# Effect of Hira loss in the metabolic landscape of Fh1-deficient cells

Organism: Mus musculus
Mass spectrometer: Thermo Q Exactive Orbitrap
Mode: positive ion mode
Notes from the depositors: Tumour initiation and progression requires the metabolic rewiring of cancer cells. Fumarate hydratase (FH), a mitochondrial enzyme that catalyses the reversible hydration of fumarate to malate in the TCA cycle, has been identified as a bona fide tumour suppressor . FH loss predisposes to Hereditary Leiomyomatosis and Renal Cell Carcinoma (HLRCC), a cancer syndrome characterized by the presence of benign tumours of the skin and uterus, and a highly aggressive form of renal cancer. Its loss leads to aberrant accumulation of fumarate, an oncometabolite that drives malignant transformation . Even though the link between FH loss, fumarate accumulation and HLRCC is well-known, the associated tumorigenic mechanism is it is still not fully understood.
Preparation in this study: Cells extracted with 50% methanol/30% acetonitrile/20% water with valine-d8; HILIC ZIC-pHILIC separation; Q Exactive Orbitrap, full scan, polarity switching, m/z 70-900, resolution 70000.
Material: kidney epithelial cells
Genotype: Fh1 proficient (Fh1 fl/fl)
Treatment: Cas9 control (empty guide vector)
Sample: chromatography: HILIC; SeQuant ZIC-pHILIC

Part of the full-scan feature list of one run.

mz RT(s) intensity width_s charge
114.091 982 1.4e6 47 -
344.034 982 8.5e5 295 -
109.076 982 3.5e5 111 -
142.050 982 2.3e5 8 -
217.107 983 5.4e5 198 -
300.194 983 5.0e5 22 -
212.075 984 2.9e5 11 -
193.095 984 2.6e5 26 -
128.082 985 3.4e5 89 -
112.112 985 3.1e5 28 -
202.180 985 2.6e5 26 -
710.361 986 2.4e5 14 -
212.087 988 1.3e6 12 -
251.054 988 4.0e5 25 -
183.078 988 2.7e5 75 -
621.568 988 2.3e5 9 -
339.620 989 5.1e5 19 -
406.189 989 4.6e5 24 2
271.143 989 2.5e5 42 -
461.138 990 4.1e5 19 -
88.076 991 2.2e6 17 -
89.107 991 1.2e6 26 -
147.168 991 1.1e6 26 -
72.081 991 9.8e5 20 -
656.251 991 6.3e5 24 -
111.055 991 4.6e5 222 -
447.159 991 3.2e5 19 -
102.128 992 1.3e6 42 -
252.048 992 4.8e5 22 -
141.113 992 2.5e5 42 -
74.097 994 1.5e6 22 -
275.103 994 8.6e5 32 -
421.173 994 4.0e5 17 -
139.050 994 2.6e5 9 -
216.066 995 4.6e5 34 -
405.199 996 1.3e6 53 1
72.081 996 9.0e5 10 -
136.087 998 2.9e5 17 -
215.125 999 9.5e5 24 1
142.948 999 8.0e5 8 -
